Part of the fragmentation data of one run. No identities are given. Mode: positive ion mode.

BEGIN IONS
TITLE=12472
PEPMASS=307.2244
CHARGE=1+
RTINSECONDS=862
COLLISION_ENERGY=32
67.936 30
80.948 68
84.960 53
143.002 24
202.874 64
204.870 34
218.868 63
220.883 100
222.884 49
278.850 58
292.974 28
END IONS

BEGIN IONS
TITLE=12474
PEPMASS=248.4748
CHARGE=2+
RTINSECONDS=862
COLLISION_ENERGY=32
58.961 13
72.937 7
76.971 10
80.948 25
84.959 12
90.986 14
99.080 40
118.943 8
139.073 22
146.973 12
152.946 12
156.890 20
159.065 19
161.097 11
170.958 38
174.900 26
184.884 26
185.998 19
188.024 8
188.968 60
189.020 14
192.910 17
202.896 97
202.985 51
206.979 19
216.018 30
217.014 12
220.030 9
220.442 14
220.906 100
220.993 29
227.451 21
227.951 9
234.921 18
235.009 12
238.917 10
END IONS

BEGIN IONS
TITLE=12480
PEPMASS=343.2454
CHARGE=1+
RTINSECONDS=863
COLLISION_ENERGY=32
149.024 1
231.004 4
283.261 4
284.266 19
343.247 100
END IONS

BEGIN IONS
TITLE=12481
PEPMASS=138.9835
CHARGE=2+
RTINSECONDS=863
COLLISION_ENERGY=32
56.128 88
59.993 88
73.785 100
79.885 85
91.895 85
129.231 86
END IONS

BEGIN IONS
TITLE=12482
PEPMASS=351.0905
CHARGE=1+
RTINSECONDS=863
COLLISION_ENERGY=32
67.935 3
80.948 4
84.938 4
184.868 3
185.992 3
201.865 4
202.874 24
216.890 4
218.867 28
218.910 3
220.885 25
230.871 4
271.922 3
274.980 7
304.943 25
319.226 4
322.958 32
336.944 4
351.091 100
END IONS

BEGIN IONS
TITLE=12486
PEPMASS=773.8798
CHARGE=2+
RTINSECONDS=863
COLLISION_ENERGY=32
291.808 6
294.962 6
307.802 6
372.714 7
374.717 7
397.896 7
405.879 12
435.924 12
437.924 9
439.919 53
440.921 9
449.915 7
453.923 12
584.899 21
594.895 8
596.895 21
597.894 11
598.890 100
599.892 29
610.903 6
612.896 22
613.897 9
626.894 7
743.893 15
753.848 7
755.866 6
757.866 41
758.867 17
771.858 15
902.866 7
914.854 6
915.834 8
916.852 29
917.844 16
930.813 6
1075.779 10
END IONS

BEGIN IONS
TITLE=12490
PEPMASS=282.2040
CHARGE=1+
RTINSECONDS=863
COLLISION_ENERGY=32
80.948 7
84.959 8
150.028 7
151.029 19
152.032 14
164.809 6
193.875 6
200.201 9
250.178 100
253.987 8
END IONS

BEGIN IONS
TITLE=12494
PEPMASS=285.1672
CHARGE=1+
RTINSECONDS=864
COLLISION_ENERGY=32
80.948 2
84.960 8
155.032 33
173.042 39
187.059 3
229.105 24
238.873 3
247.118 2
253.068 2
256.883 3
258.875 3
285.169 100
END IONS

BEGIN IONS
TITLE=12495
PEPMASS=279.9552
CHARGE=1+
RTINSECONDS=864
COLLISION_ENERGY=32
149.023 100
150.027 12
END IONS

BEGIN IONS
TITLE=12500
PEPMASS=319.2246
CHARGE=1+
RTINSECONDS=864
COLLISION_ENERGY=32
51.940 6
67.935 9
69.070 3
80.949 3
84.938 9
91.055 11
93.070 3
99.081 4
102.950 4
147.082 3
159.119 3
201.868 11
202.873 40
203.145 4
203.880 9
216.892 4
218.868 35
219.874 10
220.884 64
221.886 8
230.869 5
234.901 7
283.204 4
301.144 7
301.220 20
302.815 5
304.938 19
305.948 5
319.228 100
END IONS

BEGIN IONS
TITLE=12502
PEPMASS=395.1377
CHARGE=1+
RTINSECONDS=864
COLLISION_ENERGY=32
84.960 4
113.028 4
131.039 14
149.049 4
160.992 4
179.001 6
217.054 6
235.064 53
253.075 56
261.043 10
271.085 6
279.054 89
293.070 6
297.064 78
307.050 5
311.083 6
363.111 100
381.124 23
END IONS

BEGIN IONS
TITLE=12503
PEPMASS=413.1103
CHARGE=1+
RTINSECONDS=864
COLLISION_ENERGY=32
80.948 8
91.054 56
105.033 12
131.001 43
146.953 6
149.024 12
168.980 7
171.007 9
181.014 9
189.017 12
196.974 17
206.995 22
214.987 16
225.005 12
235.026 100
251.025 11
253.039 29
263.060 9
291.089 51
301.140 41
325.028 8
335.081 18
367.065 9
381.082 34
381.409 7
END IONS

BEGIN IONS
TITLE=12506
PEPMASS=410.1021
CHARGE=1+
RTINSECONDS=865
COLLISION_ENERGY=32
55.935 16
73.026 5
80.949 10
93.875 6
105.034 38
149.023 100
149.048 8
165.973 17
203.962 6
211.978 10
221.962 58
232.020 6
239.973 21
247.955 8
248.949 16
249.017 7
250.031 6
265.961 15
266.961 21
270.059 6
278.023 62
282.037 5
296.034 11
322.020 8
328.147 6
340.028 7
378.085 6
379.083 12
410.098 12
END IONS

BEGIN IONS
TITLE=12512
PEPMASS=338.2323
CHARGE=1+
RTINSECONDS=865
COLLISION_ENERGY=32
60.081 100
67.935 14
80.948 17
202.871 35
203.877 22
218.866 29
219.869 39
220.882 46
221.879 14
260.808 13
291.964 15
304.939 21
310.928 26
322.951 33
338.228 88
END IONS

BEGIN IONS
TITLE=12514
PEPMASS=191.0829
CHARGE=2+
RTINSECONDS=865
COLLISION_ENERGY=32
67.935 4
83.930 7
84.959 6
94.900 7
95.085 12
96.938 5
102.948 4
104.948 6
106.944 6
107.085 9
109.101 9
115.966 9
117.947 4
121.102 13
126.926 83
127.956 27
130.962 5
130.981 5
135.117 21
144.937 64
144.959 7
145.017 6
145.101 5
145.967 54
146.975 4
149.132 10
158.953 7
159.048 13
159.981 7
163.028 8
163.977 28
173.049 7
176.982 4
177.962 4
177.993 5
191.085 100
END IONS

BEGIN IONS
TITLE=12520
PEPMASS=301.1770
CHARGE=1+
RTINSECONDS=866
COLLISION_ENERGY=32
64.917 73
260.456 100
END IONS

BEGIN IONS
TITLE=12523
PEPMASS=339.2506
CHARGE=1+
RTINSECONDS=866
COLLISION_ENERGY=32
80.948 24
84.938 17
84.959 21
94.880 17
202.873 100
218.868 71
219.871 24
220.884 93
221.885 23
292.926 20
304.941 75
310.932 77
322.951 76
325.132 30
328.944 46
END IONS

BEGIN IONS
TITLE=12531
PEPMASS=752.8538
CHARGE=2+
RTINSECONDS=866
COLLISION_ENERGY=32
132.325 7
253.717 7
279.811 9
291.808 10
303.799 9
309.812 7
361.830 7
377.894 7
381.734 9
397.905 16
405.873 14
416.279 34
435.923 14
437.922 13
439.915 70
440.919 13
453.926 11
512.844 9
538.867 7
552.845 12
584.883 15
596.906 11
598.889 100
599.885 33
600.892 8
711.801 12
1166.858 10
END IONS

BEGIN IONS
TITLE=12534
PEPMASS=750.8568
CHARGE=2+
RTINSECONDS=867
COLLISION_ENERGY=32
154.256 11
302.814 21
405.875 11
439.920 41
596.897 17
598.886 100
599.890 23
870.803 13
END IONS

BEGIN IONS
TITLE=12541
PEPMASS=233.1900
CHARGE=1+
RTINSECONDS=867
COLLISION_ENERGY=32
56.965 7
84.960 19
99.080 11
100.991 10
155.038 24
173.049 82
183.033 6
187.002 5
189.017 8
191.059 15
201.045 100
205.010 14
219.027 20
219.060 9
233.194 20
END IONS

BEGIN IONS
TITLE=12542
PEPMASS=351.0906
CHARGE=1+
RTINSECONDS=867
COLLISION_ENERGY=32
80.948 3
139.016 2
201.865 5
202.873 22
203.878 5
218.869 23
219.872 4
220.884 21
227.089 3
230.870 3
234.897 4
258.862 4
274.981 8
286.938 3
304.943 24
322.956 34
336.928 3
351.091 100
END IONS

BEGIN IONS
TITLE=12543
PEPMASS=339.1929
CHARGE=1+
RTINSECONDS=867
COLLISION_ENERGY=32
202.873 2
218.866 1
220.883 2
304.937 1
310.931 1
322.957 2
339.188 100
END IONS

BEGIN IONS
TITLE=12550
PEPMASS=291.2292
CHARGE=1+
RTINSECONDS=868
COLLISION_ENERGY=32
51.940 14
72.937 15
72.973 10
84.938 11
84.959 17
90.948 9
150.967 10
176.081 20
202.873 27
208.884 35
209.883 12
218.867 100
219.875 25
220.883 34
249.184 47
259.117 23
262.825 14
263.828 16
END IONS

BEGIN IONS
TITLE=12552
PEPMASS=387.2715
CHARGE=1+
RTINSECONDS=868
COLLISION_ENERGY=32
80.948 9
82.944 5
138.960 4
337.202 5
355.158 29
373.161 58
387.275 100
END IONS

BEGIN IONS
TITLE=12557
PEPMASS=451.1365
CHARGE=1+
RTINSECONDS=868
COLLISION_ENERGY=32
60.081 69
80.948 100
85.029 86
END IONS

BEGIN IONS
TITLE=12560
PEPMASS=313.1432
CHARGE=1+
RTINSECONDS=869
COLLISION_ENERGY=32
80.948 5
84.960 4
91.054 100
149.024 51
149.048 4
202.874 5
220.887 6
265.022 4
277.099 4
281.053 15
283.031 10
296.954 11
299.062 67
299.141 5
END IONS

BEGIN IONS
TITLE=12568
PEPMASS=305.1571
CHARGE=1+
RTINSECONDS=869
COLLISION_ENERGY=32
51.940 7
67.935 15
80.049 2
84.938 3
84.960 4
184.866 3
200.862 3
201.866 14
202.874 34
203.880 11
216.889 5
217.861 4
218.869 47
219.876 15
220.884 55
221.885 6
230.868 4
232.885 4
234.900 9
236.877 3
242.905 6
258.842 3
276.853 8
276.948 3
290.964 12
305.160 100
END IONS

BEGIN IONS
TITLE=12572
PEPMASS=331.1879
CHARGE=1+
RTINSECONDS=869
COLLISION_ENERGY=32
80.948 3
84.960 3
98.984 22
99.901 2
102.947 3
176.988 3
275.126 13
296.953 3
331.192 100
END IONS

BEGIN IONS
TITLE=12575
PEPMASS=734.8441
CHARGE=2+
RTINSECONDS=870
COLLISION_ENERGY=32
104.982 50
123.956 42
151.310 41
437.923 88
439.915 72
598.892 100
808.771 63
END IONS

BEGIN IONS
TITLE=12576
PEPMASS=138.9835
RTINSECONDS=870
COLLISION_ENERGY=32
54.051 96
54.141 100
96.671 96
END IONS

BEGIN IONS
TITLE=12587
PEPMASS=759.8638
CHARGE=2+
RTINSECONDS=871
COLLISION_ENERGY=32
273.795 4
276.947 4
291.805 6
307.801 5
313.801 4
380.737 4
397.906 9
405.874 12
423.890 5
435.924 9
437.924 7
439.915 44
440.918 8
453.926 12
512.850 4
538.869 4
584.908 11
596.897 16
597.898 8
598.891 100
599.892 31
600.894 8
612.895 9
743.867 5
755.861 4
756.865 4
757.866 29
759.854 6
916.825 4
920.836 10
921.821 4
END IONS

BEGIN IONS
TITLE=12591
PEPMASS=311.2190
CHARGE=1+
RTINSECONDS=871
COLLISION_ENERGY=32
72.938 1
73.047 2
80.948 4
84.960 3
91.057 2
208.884 2
216.874 1
218.869 2
225.043 4
235.871 1
241.038 2
265.006 2
284.879 2
293.212 1
311.220 100
END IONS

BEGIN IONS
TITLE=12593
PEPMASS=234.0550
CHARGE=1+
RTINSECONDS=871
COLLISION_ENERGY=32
55.935 22
71.930 12
72.938 15
80.948 13
84.960 23
90.948 24
100.992 13
132.960 13
142.979 14
145.050 100
145.074 14
156.041 18
158.975 11
173.049 20
174.051 47
202.049 73
220.029 18
END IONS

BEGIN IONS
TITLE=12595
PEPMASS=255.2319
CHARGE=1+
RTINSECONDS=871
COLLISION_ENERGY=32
57.070 6
80.948 15
84.960 100
102.971 8
139.074 12
146.979 11
164.989 22
166.947 11
168.925 8
176.989 6
182.943 5
183.000 12
183.913 5
185.927 7
186.935 9
190.969 18
195.000 27
196.920 10
196.957 25
203.937 8
208.978 41
209.014 5
211.027 6
212.945 4
213.010 50
222.995 55
223.064 6
226.941 5
226.981 22
227.028 10
231.020 10
240.880 5
240.939 13
241.005 41
241.994 6
255.234 15
END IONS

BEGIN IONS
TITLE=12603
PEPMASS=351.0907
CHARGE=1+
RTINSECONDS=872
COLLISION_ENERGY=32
51.941 3
52.948 3
67.935 2
80.948 6
84.938 4
139.970 3
200.858 4
201.866 4
202.873 29
203.881 4
216.887 3
218.868 27
219.175 4
219.873 3
220.884 24
230.867 4
258.864 5
274.979 7
304.942 26
319.213 8
322.955 35
336.942 4
340.964 3
351.091 100
END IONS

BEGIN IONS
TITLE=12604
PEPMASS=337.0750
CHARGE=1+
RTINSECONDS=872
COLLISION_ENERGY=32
67.935 7
80.948 4
109.101 4
125.020 4
186.939 4
190.874 7
200.857 5
201.868 7
202.873 26
208.886 10
216.888 7
218.868 36
219.875 5
220.883 26
230.870 7
242.908 5
248.879 5
258.860 7
290.965 25
308.900 7
308.981 19
322.928 6
337.072 100
END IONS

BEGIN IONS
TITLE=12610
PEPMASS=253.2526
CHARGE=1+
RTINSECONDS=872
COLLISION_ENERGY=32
55.054 16
57.070 87
67.054 30
69.070 27
71.049 7
71.086 100
81.070 85
83.086 31
84.960 30
85.101 32
95.086 84
97.028 6
97.101 28
98.984 33
99.080 12
109.101 57
111.117 17
123.042 7
123.117 46
137.133 20
141.055 28
141.128 77
151.148 11
155.143 66
160.990 7
163.006 21
175.006 19
179.108 13
183.174 8
197.118 71
206.927 8
217.194 7
224.937 6
225.101 11
235.242 19
238.945 11
END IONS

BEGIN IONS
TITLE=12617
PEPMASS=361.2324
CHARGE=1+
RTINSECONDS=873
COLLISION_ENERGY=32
91.054 2
123.120 1
129.018 5
185.082 4
361.233 100
END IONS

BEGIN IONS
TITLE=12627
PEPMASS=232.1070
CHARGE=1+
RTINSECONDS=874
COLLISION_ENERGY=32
84.960 2
143.071 9
173.048 3
201.044 4
217.084 41
232.107 100
END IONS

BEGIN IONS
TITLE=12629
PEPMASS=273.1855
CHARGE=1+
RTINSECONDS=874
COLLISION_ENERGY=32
51.940 6
67.935 7
84.938 2
84.960 4
102.949 2
182.964 2
183.912 2
201.864 7
202.873 11
202.911 2
203.880 7
212.974 9
217.863 3
218.868 18
219.874 9
220.884 27
221.887 3
223.838 2
226.135 3
227.926 2
227.976 2
234.901 3
240.152 5
255.174 40
258.904 2
273.182 100
END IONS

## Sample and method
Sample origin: Homo sapiens
Instrument: Thermo Q Exactive HF-X Orbitrap
This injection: birth outcome: Not-live birth; clinical group: normal semen quality; material: seminal plasma; seminal quality: NSQ; chromatography: Reversed phase; Acquity UPLC HSS T3 C18 (100 x 2.1mm, 1.8um)
Dataset: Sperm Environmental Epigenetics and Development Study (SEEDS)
